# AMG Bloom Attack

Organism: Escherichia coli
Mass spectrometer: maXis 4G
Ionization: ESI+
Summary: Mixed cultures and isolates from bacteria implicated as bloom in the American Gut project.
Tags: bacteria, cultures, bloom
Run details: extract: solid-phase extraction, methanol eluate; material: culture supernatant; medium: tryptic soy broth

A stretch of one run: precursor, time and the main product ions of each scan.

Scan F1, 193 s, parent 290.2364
mz_values <- c(110.0902, 148.1142, 159.1165, 164.1095, 176.1069, 178.0881, 204.1132, 205.1204, 247.1760, 248.1832, 249.1816, 251.1904, 288.2283, 290.2368)
intensity_values <- c(3, 7, 3, 6, 3, 3, 10, 7, 11, 44, 7, 3, 5, 100)

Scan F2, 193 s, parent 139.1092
mz_values <- c(95.0905, 97.0451, 108.0854, 109.0951, 110.0942, 111.0404, 120.0693, 121.0958, 122.0963, 139.1098)
intensity_values <- c(3, 4, 6, 20, 3, 3, 6, 47, 5, 100)

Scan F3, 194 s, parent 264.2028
mz_values <- c(99.0954, 120.0994, 121.1031, 166.1132, 167.1169)
intensity_values <- c(12, 87, 7, 100, 8)

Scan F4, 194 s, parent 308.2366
mz_values <- c(120.0998, 123.0647, 127.1330, 136.0987, 145.0985, 165.0834, 165.1310, 182.1115, 258.1562, 262.1774, 281.2323, 299.2092, 306.2296, 306.2661)
intensity_values <- c(10, 24, 16, 70, 9, 30, 14, 100, 11, 11, 15, 10, 36, 18)

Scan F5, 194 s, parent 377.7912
mz_values <- c(117.0865, 130.0702, 147.0983, 169.1609, 174.1561, 178.0910, 188.1740, 227.1390, 242.2129, 244.1685, 261.2007, 287.2590, 315.2574, 316.2640)
intensity_values <- c(14, 15, 32, 21, 89, 13, 41, 22, 31, 49, 23, 53, 100, 34)

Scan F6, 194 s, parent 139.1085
mz_values <- c(82.0688, 95.0735, 96.0831, 106.0733, 108.0874, 109.0935, 110.1007, 121.0966, 122.0873, 139.1083)
intensity_values <- c(5, 6, 11, 3, 12, 15, 7, 45, 3, 100)

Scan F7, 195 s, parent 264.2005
mz_values <- c(99.0948, 120.0986, 121.1016, 166.1117, 167.1153)
intensity_values <- c(11, 89, 8, 100, 9)

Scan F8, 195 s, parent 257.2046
mz_values <- c(92.0601, 119.1036, 133.0968, 151.1131, 157.1277, 196.1376, 211.1545, 214.1763, 226.1838, 227.1904, 228.1922, 239.1915, 240.1965, 257.2041)
intensity_values <- c(4, 8, 5, 6, 4, 3, 4, 5, 4, 26, 3, 20, 4, 100)

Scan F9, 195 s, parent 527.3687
mz_values <- c(172.1026, 200.1013, 201.1050, 229.1900, 271.1866, 272.1879, 299.1848, 300.1888)
intensity_values <- c(13, 100, 14, 21, 36, 6, 41, 8)

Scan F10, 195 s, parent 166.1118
mz_values <- c(82.0763, 84.9721, 96.0952, 103.0697, 111.1353, 120.0988, 124.1048, 125.0800, 125.1009, 133.0973, 137.0718, 138.1486, 148.1459, 151.0481)
intensity_values <- c(17, 21, 15, 19, 25, 100, 18, 18, 16, 15, 17, 57, 15, 18)

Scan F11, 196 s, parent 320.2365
mz_values <- c(116.0872, 149.0494, 154.1819, 166.0781, 180.1941, 192.1050, 210.2171, 220.1043, 256.2289, 257.2298, 287.1940, 288.1973, 315.1957, 320.2319)
intensity_values <- c(23, 9, 8, 93, 8, 21, 21, 16, 100, 21, 38, 11, 22, 8)

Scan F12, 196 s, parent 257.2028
mz_values <- c(92.0667, 96.0598, 123.1137, 125.0757, 133.0933, 138.0968, 142.0732, 170.1196, 198.1430, 199.1477, 221.1488, 227.1888, 239.1837, 257.2023)
intensity_values <- c(12, 9, 10, 6, 7, 7, 9, 7, 100, 6, 7, 8, 12, 96)

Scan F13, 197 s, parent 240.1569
mz_values <- c(96.0584, 124.1280, 152.1283, 198.1395, 199.1427)
intensity_values <- c(12, 5, 20, 100, 10)

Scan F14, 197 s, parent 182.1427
mz_values <- c(80.0598, 94.0778, 97.0789, 110.0854, 121.0958, 122.1307, 126.0462, 126.0717, 127.0309, 136.1300, 155.1431, 161.0472, 163.1133, 182.1444)
intensity_values <- c(23, 29, 6, 7, 12, 7, 7, 14, 14, 54, 12, 8, 8, 100)

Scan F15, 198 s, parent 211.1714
mz_values <- c(86.1063, 98.0715, 113.0821, 114.1060, 127.0975, 138.1476, 140.0672, 153.0885, 154.0935, 166.1428, 167.0808, 168.1606, 183.1720, 211.1714)
intensity_values <- c(16, 5, 2, 6, 2, 3, 1, 2, 5, 2, 2, 1, 7, 100)

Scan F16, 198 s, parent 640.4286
mz_values <- c(183.1724, 192.1022, 211.1708, 220.0992, 229.1840, 287.1888, 288.1938, 315.1869, 326.2501, 327.2536, 360.2407, 412.2512, 413.2542, 525.3485)
intensity_values <- c(43, 59, 57, 54, 17, 100, 19, 50, 85, 17, 28, 64, 16, 21)

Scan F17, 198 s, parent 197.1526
mz_values <- c(98.0718, 100.0920, 112.0390, 121.0872, 123.0715, 124.1239, 128.0770, 141.1553, 152.1348, 154.0918, 169.1548, 180.1226, 183.1164, 197.1524)
intensity_values <- c(2, 2, 2, 3, 1, 3, 2, 4, 2, 5, 10, 3, 1, 100)

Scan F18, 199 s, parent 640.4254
mz_values <- c(116.0819, 183.1711, 192.0996, 211.1699, 220.0993, 229.1837, 287.1839, 288.1867, 315.1827, 326.2477, 360.2379, 412.2491, 413.2545, 525.3482)
intensity_values <- c(39, 40, 64, 80, 43, 42, 100, 26, 60, 89, 43, 81, 20, 35)

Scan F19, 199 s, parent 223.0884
mz_values <- c(92.0664, 122.0741, 151.0459, 165.0011, 167.1369, 177.1176, 191.0200, 193.0044, 206.9967, 207.0563, 209.0163, 209.0386, 217.7836, 223.0883)
intensity_values <- c(16, 24, 25, 16, 17, 19, 17, 15, 18, 76, 17, 40, 24, 100)

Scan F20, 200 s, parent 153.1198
mz_values <- c(82.0709, 108.0733, 123.1027, 125.1069, 134.0759, 135.1063, 136.0532, 153.1195)
intensity_values <- c(4, 4, 25, 4, 3, 30, 2, 100)

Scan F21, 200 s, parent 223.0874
mz_values <- c(91.0658, 97.0852, 120.0920, 122.0919, 149.1170, 151.0372, 152.1290, 165.1612, 166.0999, 171.1272, 180.1289, 192.1939, 210.1224, 223.0901)
intensity_values <- c(37, 36, 32, 35, 100, 35, 32, 44, 40, 32, 38, 50, 33, 53)

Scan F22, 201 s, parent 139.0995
mz_values <- c(94.0725, 96.0778, 108.0793, 109.0845, 110.1137, 111.1013, 119.0708, 121.0840, 122.0689, 122.0911, 124.0148, 139.0997)
intensity_values <- c(3, 5, 9, 20, 4, 5, 3, 25, 3, 2, 3, 100)

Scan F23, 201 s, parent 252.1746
mz_values <- c(94.0731, 105.0546, 112.0500, 123.1013, 130.0762, 131.0769, 138.0775, 151.0987, 151.1615, 193.1378, 195.1440, 206.1014, 229.1516, 233.1942)
intensity_values <- c(6, 6, 6, 65, 100, 9, 5, 8, 6, 5, 14, 6, 6, 5)

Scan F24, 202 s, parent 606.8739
mz_values <- c(120.0916, 136.0875, 154.1353, 155.0943, 183.1649, 217.1539, 230.1345, 245.1475, 337.2537, 344.2129, 365.2510, 368.2589, 583.3752, 594.3782)
intensity_values <- c(13, 54, 17, 23, 11, 10, 100, 13, 20, 37, 37, 10, 18, 15)

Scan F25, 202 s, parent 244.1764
mz_values <- c(85.0710, 86.1018, 87.1089, 113.0677, 120.0881, 132.1133, 149.1370, 154.0863, 159.1046, 169.1477, 174.1360, 198.1645, 199.1416, 199.1696)
intensity_values <- c(34, 100, 9, 12, 55, 38, 10, 25, 12, 10, 11, 19, 18, 21)

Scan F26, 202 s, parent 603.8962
mz_values <- c(120.0908, 136.0864, 154.1367, 155.0947, 199.1282, 213.1043, 217.1515, 230.1338, 245.1515, 342.2076, 344.2122, 365.2520, 455.3024, 583.3746)
intensity_values <- c(27, 49, 20, 31, 13, 17, 18, 100, 14, 13, 54, 30, 15, 22)

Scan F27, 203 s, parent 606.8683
mz_values <- c(133.0704, 136.0867, 154.1349, 155.0941, 182.1346, 217.1462, 230.1328, 252.1552, 342.2151, 344.2101, 345.2122, 365.2463, 583.3677, 594.3690)
intensity_values <- c(16, 69, 29, 32, 21, 24, 100, 22, 19, 59, 19, 49, 16, 19)

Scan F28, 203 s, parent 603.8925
mz_values <- c(86.1025, 120.0883, 136.0857, 155.0932, 182.1324, 183.1639, 213.1018, 217.1504, 230.1329, 245.1437, 337.2527, 344.2111, 365.2435, 583.3710)
intensity_values <- c(17, 19, 57, 23, 21, 23, 20, 22, 100, 17, 16, 64, 20, 24)

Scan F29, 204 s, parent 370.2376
mz_values <- c(86.1011, 160.0616, 178.0738, 183.1624, 188.0594, 206.0711, 207.0740, 211.1599, 229.1711, 230.1768, 273.1548, 274.1588, 301.1514, 302.1557)
intensity_values <- c(14, 8, 50, 16, 6, 35, 5, 11, 73, 8, 100, 16, 86, 13)

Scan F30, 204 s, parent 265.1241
mz_values <- c(120.0881, 125.1108, 137.0768, 142.1243, 147.1230, 155.1572, 167.1080, 175.0256, 188.1531, 207.0421, 210.1201, 211.1607, 226.0509, 265.1267)
intensity_values <- c(10, 8, 13, 9, 8, 8, 9, 8, 8, 8, 8, 8, 10, 100)

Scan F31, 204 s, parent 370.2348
mz_values <- c(86.1007, 160.0611, 178.0723, 183.1608, 188.0569, 206.0692, 211.1579, 229.1695, 230.1738, 273.1529, 274.1564, 301.1491, 302.1508)
intensity_values <- c(11, 9, 44, 16, 6, 30, 15, 72, 10, 100, 14, 80, 12)

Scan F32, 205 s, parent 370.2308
mz_values <- c(86.0995, 160.0596, 178.0708, 183.1591, 188.0531, 206.0674, 207.0692, 211.1544, 229.1670, 230.1733, 273.1497, 274.1528, 301.1454, 302.1526)
intensity_values <- c(15, 7, 45, 22, 9, 34, 6, 8, 71, 9, 100, 15, 90, 10)

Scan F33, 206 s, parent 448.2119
mz_values <- c(118.0706, 132.0940, 144.0883, 146.0665, 147.0644, 169.0768, 188.0797, 189.0849, 228.0991, 317.1291, 318.1365, 319.1648, 420.2175, 448.2091)
intensity_values <- c(8, 9, 21, 21, 8, 12, 100, 9, 8, 10, 9, 10, 16, 35)

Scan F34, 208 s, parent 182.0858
mz_values <- c(85.0760, 109.0227, 133.0793, 135.0919, 138.0837, 142.0194, 151.0769, 153.1421, 154.0824, 154.1465, 156.1424, 159.9730, 164.0731, 182.0844)
intensity_values <- c(13, 14, 12, 12, 30, 11, 13, 78, 12, 17, 14, 17, 18, 100)

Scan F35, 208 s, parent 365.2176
mz_values <- c(148.0798, 149.0831, 195.1221, 229.1641, 237.1100, 238.1126, 242.0884, 243.0930, 244.0936, 266.1448, 292.1859, 326.1916, 363.1818, 365.2158)
intensity_values <- c(64, 10, 6, 4, 6, 4, 54, 6, 4, 9, 4, 4, 56, 100)

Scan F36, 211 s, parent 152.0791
mz_values <- c(80.0516, 81.0342, 89.0570, 93.0671, 108.0365, 109.0177, 118.0498, 123.0956, 124.0549, 128.9844, 129.0536, 132.0418, 135.0926, 138.0696)
intensity_values <- c(37, 17, 21, 17, 18, 27, 30, 23, 29, 22, 26, 21, 100, 53)

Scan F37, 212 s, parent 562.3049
mz_values <- c(116.0741, 118.0758, 197.1311, 199.1124, 199.1461, 217.1319, 218.1319, 221.1649, 249.1602, 250.1615, 295.1672, 312.1924, 344.1865, 392.2055)
intensity_values <- c(11, 11, 15, 10, 13, 22, 11, 14, 100, 13, 14, 28, 27, 10)

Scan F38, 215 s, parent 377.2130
mz_values <- c(86.0958, 120.0786, 148.0756, 149.0790, 166.0855, 184.1351, 192.0757, 220.0687, 229.1548, 256.0980, 287.1495, 288.1562, 315.1448, 365.1560)
intensity_values <- c(12, 73, 69, 14, 100, 35, 31, 16, 30, 19, 43, 15, 42, 13)

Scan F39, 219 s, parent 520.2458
mz_values <- c(86.0948, 136.0735, 200.0530, 241.0515, 249.1629, 250.1658, 267.1023, 325.1526, 348.1063, 463.7021, 464.2066, 464.2681, 465.2057, 520.2462)
intensity_values <- c(7, 5, 2, 2, 5, 2, 3, 2, 2, 31, 18, 2, 4, 100)

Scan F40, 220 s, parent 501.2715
mz_values <- c(86.0970, 119.0458, 127.0885, 136.0749, 137.0771, 217.1281, 229.1540, 245.1286, 286.1778, 383.2289, 384.2328, 399.2058, 496.2488)
intensity_values <- c(5, 6, 5, 100, 5, 6, 16, 6, 7, 25, 5, 11, 4)

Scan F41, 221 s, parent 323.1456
mz_values <- c(135.0867, 138.1224, 161.9930, 181.0601, 185.1609, 203.1246, 211.1425, 233.1235, 251.1192, 264.1279, 276.1373, 277.1360, 282.0935, 323.1434)
intensity_values <- c(5, 5, 6, 5, 6, 5, 8, 5, 6, 6, 22, 10, 5, 100)

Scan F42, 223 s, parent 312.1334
mz_values <- c(80.9458, 95.0717, 129.0657, 166.0444, 167.0599, 184.0744, 185.0691, 194.0692, 212.9924, 213.9823, 221.1876, 266.1225, 295.0576, 312.1350)
intensity_values <- c(13, 12, 17, 14, 69, 33, 100, 14, 13, 13, 12, 43, 21, 61)

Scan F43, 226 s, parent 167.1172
mz_values <- c(74.9725, 84.9587, 113.1042, 120.0805, 120.9813, 123.0619, 124.0328, 124.0594, 139.1194, 145.0575, 149.1081, 150.0850, 164.0713, 167.1147)
intensity_values <- c(11, 45, 20, 17, 20, 10, 10, 13, 32, 12, 10, 11, 12, 100)

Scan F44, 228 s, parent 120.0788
mz_values <- c(78.9840, 92.0480, 96.9945, 103.0523, 105.0688, 120.0794)
intensity_values <- c(3, 2, 10, 11, 19, 100)

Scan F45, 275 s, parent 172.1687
mz_values <- c(83.0830, 84.0828, 98.0855, 99.0128, 114.0929, 122.0158, 131.9323, 132.0071, 139.9859, 143.1177, 149.9584, 150.0052, 157.0838, 172.1666)
intensity_values <- c(19, 14, 12, 16, 10, 12, 7, 6, 6, 9, 9, 7, 6, 100)

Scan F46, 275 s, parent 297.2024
mz_values <- c(83.0887, 152.0670, 158.9924, 169.1332, 182.0778, 206.0287, 227.1258, 239.2420, 257.2453, 264.1480, 297.2041)
intensity_values <- c(12, 6, 6, 7, 12, 5, 10, 10, 10, 11, 100)

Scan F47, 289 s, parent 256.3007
mz_values <- c(83.0829, 112.1113, 125.0942, 133.0638, 135.9436, 137.0890, 144.1015, 181.1727, 189.0399, 197.1248, 209.0337, 210.8884, 223.0534, 256.2980)
intensity_values <- c(6, 8, 7, 6, 5, 7, 12, 5, 7, 8, 5, 6, 5, 100)

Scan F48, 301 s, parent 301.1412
mz_values <- c(86.0967, 146.0517, 173.0790, 190.1004, 197.1049, 212.2350, 245.0423, 245.0707, 253.0390, 258.2846, 261.1151, 277.1199, 299.0577, 301.1401)
intensity_values <- c(8, 5, 9, 9, 7, 7, 6, 5, 6, 5, 6, 6, 9, 100)

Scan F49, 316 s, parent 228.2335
mz_values <- c(86.0982, 88.0738, 90.0761, 113.1197, 125.0676, 131.0995, 135.0816, 139.0868, 141.1028, 180.8054, 181.0973, 211.1427, 213.1590, 228.2338)
intensity_values <- c(11, 8, 6, 5, 5, 7, 5, 10, 5, 5, 20, 10, 8, 100)

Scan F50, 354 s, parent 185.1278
mz_values <- c(86.0959, 103.0222, 114.9538, 132.9730, 133.9719, 140.1023, 143.1432, 143.9576, 143.9825, 148.9623, 155.1183, 156.1198, 158.1298, 185.1316)
intensity_values <- c(17, 11, 10, 10, 12, 12, 10, 11, 10, 10, 11, 9, 9, 100)

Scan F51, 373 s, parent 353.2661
mz_values <- c(83.0847, 84.9596, 111.1179, 140.9936, 233.1973, 253.0876, 289.1036, 302.1289, 313.2958, 319.0682, 325.0787, 332.3102, 338.3404, 344.1905)
intensity_values <- c(81, 92, 81, 84, 84, 84, 95, 100, 73, 73, 78, 95, 81, 95)

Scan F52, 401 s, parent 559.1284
mz_values <- c(223.0695, 225.0399, 226.0481, 227.0354, 298.0832, 299.0698, 301.0554, 357.0763, 358.0647, 359.0583, 372.1237, 373.0985, 477.5594, 559.1306)
intensity_values <- c(6, 8, 3, 5, 4, 4, 5, 3, 4, 3, 3, 8, 3, 100)

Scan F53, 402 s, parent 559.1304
mz_values <- c(138.9084, 181.1006, 202.0631, 225.0690, 227.0513, 298.1596, 301.1792, 301.2094, 303.0630, 357.0817, 360.0197, 373.1008, 433.0865, 559.1321)
intensity_values <- c(5, 5, 5, 11, 6, 5, 5, 5, 5, 5, 5, 5, 5, 100)

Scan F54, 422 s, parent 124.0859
mz_values <- c(106.0716, 124.0865)
intensity_values <- c(13, 100)

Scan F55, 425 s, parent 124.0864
mz_values <- c(109.0095, 124.0860)
intensity_values <- c(6, 100)

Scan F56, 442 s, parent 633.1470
mz_values <- c(209.0258, 225.0476, 227.0441, 284.0180, 284.9912, 301.0575, 308.9217, 355.0634, 357.0539, 372.1019, 396.2584, 401.9837, 474.6777, 633.1468)
intensity_values <- c(8, 12, 4, 4, 6, 10, 4, 4, 4, 7, 4, 6, 4, 100)

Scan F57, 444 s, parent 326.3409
mz_values <- c(184.2135, 212.1351, 215.2039, 224.1539, 237.1350, 256.2534, 261.8888, 261.9282, 279.9065, 285.2278, 285.2792, 286.2805, 303.2890, 326.3416)
intensity_values <- c(6, 5, 5, 8, 9, 7, 8, 5, 9, 5, 39, 6, 13, 100)

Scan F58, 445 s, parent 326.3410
mz_values <- c(91.0552, 97.0686, 97.0935, 102.0877, 103.0746, 123.1148, 151.1474, 187.1276, 213.1572, 256.2618, 267.0780, 285.2769, 303.2894, 326.3427)
intensity_values <- c(4, 5, 4, 4, 4, 6, 5, 4, 7, 6, 8, 23, 6, 100)

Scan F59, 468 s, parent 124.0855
mz_values <- c(82.0717, 83.0583, 97.0773, 105.0400, 124.0850)
intensity_values <- c(5, 5, 5, 3, 100)

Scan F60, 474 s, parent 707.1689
mz_values <- c(149.0428, 167.0509, 223.0651, 225.0479, 287.0029, 300.0595, 301.0634, 357.0678, 371.1049, 372.0955, 373.0996, 431.0888, 447.1256, 707.1700)
intensity_values <- c(3, 3, 7, 8, 3, 4, 4, 6, 4, 3, 7, 5, 4, 100)

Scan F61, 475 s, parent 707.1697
mz_values <- c(149.0429, 223.0614, 225.0456, 225.0709, 269.9836, 299.0720, 300.0542, 301.0581, 356.0745, 373.1058, 395.1901, 431.1090, 446.1121, 707.1696)
intensity_values <- c(7, 10, 12, 6, 6, 11, 8, 9, 6, 8, 6, 5, 6, 100)

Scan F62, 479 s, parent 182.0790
mz_values <- c(121.0744, 123.0896, 127.1223, 135.0900, 138.0634, 138.1268, 140.0594, 141.0756, 142.0695, 153.0947, 153.1370, 155.1164, 164.0713, 182.0801)
intensity_values <- c(7, 8, 15, 8, 13, 6, 5, 10, 14, 6, 42, 14, 39, 100)

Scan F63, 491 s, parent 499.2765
mz_values <- c(84.0797, 115.9639, 184.8806, 190.9019, 195.1336, 241.0735, 254.1743, 267.0868, 285.8174, 355.1541, 400.9734, 412.1753, 441.2036, 499.2721)
intensity_values <- c(10, 8, 8, 8, 9, 8, 15, 10, 10, 8, 9, 10, 10, 100)

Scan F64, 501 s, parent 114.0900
mz_values <- c(75.0242, 79.0527, 81.9930, 91.9610, 99.0096, 114.0906)
intensity_values <- c(9, 12, 9, 9, 8, 100)

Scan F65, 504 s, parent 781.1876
mz_values <- c(223.0667, 225.0430, 285.0091, 297.0847, 298.0829, 299.0608, 355.0673, 356.0712, 357.0670, 371.1030, 372.1024, 373.1000, 445.1203, 781.1849)
intensity_values <- c(7, 11, 6, 6, 6, 11, 7, 9, 8, 14, 11, 9, 7, 100)

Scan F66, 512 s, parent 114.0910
mz_values <- c(74.9386, 102.5092, 114.0895)
intensity_values <- c(9, 11, 100)

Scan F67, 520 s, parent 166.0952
mz_values <- c(82.9426, 84.0456, 97.0202, 122.1010, 123.0875, 124.0354, 124.0863, 125.0722, 125.0848, 147.0776, 149.0234, 149.0710, 166.0985)
intensity_values <- c(10, 18, 7, 14, 7, 11, 27, 18, 14, 12, 9, 8, 100)

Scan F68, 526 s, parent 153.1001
mz_values <- c(83.0591, 110.0684, 112.0865, 123.0900, 125.0925, 135.0883, 153.0997)
intensity_values <- c(14, 10, 12, 19, 7, 21, 100)

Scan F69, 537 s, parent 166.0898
mz_values <- c(103.0589, 120.0793, 123.0966, 124.0868, 133.0698, 134.0768, 135.0814, 136.1091, 137.0885, 139.0837, 141.9757, 148.0720, 149.1050, 150.0720)
intensity_values <- c(27, 77, 21, 100, 13, 14, 24, 14, 24, 35, 17, 27, 37, 31)

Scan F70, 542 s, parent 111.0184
mz_values <- c(88.0047, 89.0033, 97.0089, 98.0090, 101.0107, 106.0134, 107.0111, 109.0190)
intensity_values <- c(42, 10, 100, 6, 8, 52, 18, 6)

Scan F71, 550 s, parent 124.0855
mz_values <- c(83.0583, 97.0748, 106.0716, 124.0859)
intensity_values <- c(6, 2, 2, 100)

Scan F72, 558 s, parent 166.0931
mz_values <- c(83.0584, 120.0777, 121.0814, 122.0834, 124.0852, 125.9096, 131.0470, 132.0691, 139.1227, 148.0705, 148.0985, 149.1073, 150.0766, 166.0952)
intensity_values <- c(12, 100, 19, 9, 83, 7, 5, 8, 28, 6, 8, 18, 12, 98)

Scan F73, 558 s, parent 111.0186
mz_values <- c(88.0038, 97.0065, 97.0700, 98.0045, 106.0138, 107.0119, 109.0156)
intensity_values <- c(44, 100, 14, 10, 98, 18, 12)

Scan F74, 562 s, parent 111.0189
mz_values <- c(78.9972, 88.0035, 93.0005, 97.0076, 106.0135)
intensity_values <- c(16, 21, 7, 100, 73)

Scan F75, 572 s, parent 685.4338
mz_values <- c(665.4480, 685.4333)
intensity_values <- c(1, 100)

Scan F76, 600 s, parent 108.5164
mz_values <- c(77.9969, 82.9625, 86.9456, 87.0035, 88.0021, 93.0007, 96.0103, 97.0065, 97.0450, 98.0109, 106.0127)
intensity_values <- c(7, 14, 20, 73, 100, 17, 18, 34, 12, 48, 48)

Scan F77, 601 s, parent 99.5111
mz_values <- c(87.0034, 88.0029, 89.0004, 96.0081, 97.0081, 98.0057)
intensity_values <- c(4, 35, 5, 6, 100, 20)

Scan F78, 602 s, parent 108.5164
mz_values <- c(77.9981, 86.0041, 87.0032, 95.0103, 96.0078, 97.0086, 98.0130, 99.0116, 105.0142, 106.0126)
intensity_values <- c(7, 8, 100, 4, 81, 13, 7, 6, 8, 5)

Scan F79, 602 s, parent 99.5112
mz_values <- c(87.0023, 88.0032, 89.0004, 90.9459, 96.0075, 97.0082, 98.0053)
intensity_values <- c(26, 46, 5, 5, 33, 100, 8)

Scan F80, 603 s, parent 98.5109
mz_values <- c(77.9980, 86.0042, 87.0031, 88.0037, 88.0224, 90.9463, 96.0083, 97.0091)
intensity_values <- c(12, 6, 100, 13, 5, 4, 88, 23)

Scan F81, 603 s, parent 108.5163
mz_values <- c(77.9978, 86.0049, 87.0026, 95.0095, 96.0079, 105.0138)
intensity_values <- c(12, 11, 100, 6, 98, 10)

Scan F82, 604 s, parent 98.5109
mz_values <- c(77.9977, 87.0029, 88.0022, 90.9459, 96.0082, 97.0082)
intensity_values <- c(8, 100, 4, 5, 88, 8)

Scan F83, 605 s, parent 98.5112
mz_values <- c(77.9981, 86.0056, 87.0030, 90.9471, 96.0080, 97.0071)
intensity_values <- c(6, 7, 91, 6, 100, 7)

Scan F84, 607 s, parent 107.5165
mz_values <- c(76.9995, 79.0157, 85.0100, 86.0064, 87.0038, 88.9290, 90.9459, 95.0094, 96.0084, 97.9492, 98.0127, 99.0145, 102.0248, 104.0159)
intensity_values <- c(20, 7, 9, 98, 10, 6, 5, 100, 33, 9, 7, 7, 10, 18)

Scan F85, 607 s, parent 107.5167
mz_values <- c(76.9993, 79.0527, 86.0055, 87.0043, 93.0182, 95.0107, 96.0085, 98.0172, 99.0183, 99.1254, 103.9020, 104.0154)
intensity_values <- c(9, 6, 100, 36, 13, 63, 27, 10, 7, 6, 8, 52)

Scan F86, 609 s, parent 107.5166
mz_values <- c(77.0010, 84.0129, 86.0050, 87.0021, 88.9253, 93.0175, 94.8631, 95.0109, 96.0098)
intensity_values <- c(29, 12, 100, 32, 14, 28, 11, 93, 36)

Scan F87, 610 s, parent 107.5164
mz_values <- c(76.9858, 77.9988, 80.9358, 86.0039, 87.0041, 88.9326, 93.0202, 95.0099, 96.0090, 97.0684, 98.0172, 99.9457, 100.0464, 105.0285)
intensity_values <- c(5, 5, 5, 41, 24, 5, 16, 100, 33, 5, 7, 4, 5, 4)

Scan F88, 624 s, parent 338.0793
mz_values <- c(75.0036, 83.0869, 99.9504, 222.9846, 233.0429, 239.0502, 270.0309, 271.0745, 277.0067, 297.0540, 313.1013, 315.0655, 316.0648, 331.1140)
intensity_values <- c(10, 18, 12, 9, 12, 13, 10, 9, 12, 15, 18, 100, 12, 60)

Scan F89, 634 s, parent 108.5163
mz_values <- c(78.0015, 81.9708, 86.0087, 87.0030, 95.0121, 96.0083, 97.0098, 98.9939, 105.0143)
intensity_values <- c(13, 5, 13, 100, 5, 59, 7, 8, 17)

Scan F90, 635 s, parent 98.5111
mz_values <- c(77.9997, 87.0038, 88.0213, 90.9318, 95.0085, 96.0090)
intensity_values <- c(11, 100, 11, 6, 13, 68)

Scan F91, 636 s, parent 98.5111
mz_values <- c(77.9992, 86.0048, 87.0034, 88.0233, 96.0078)
intensity_values <- c(14, 11, 100, 8, 62)
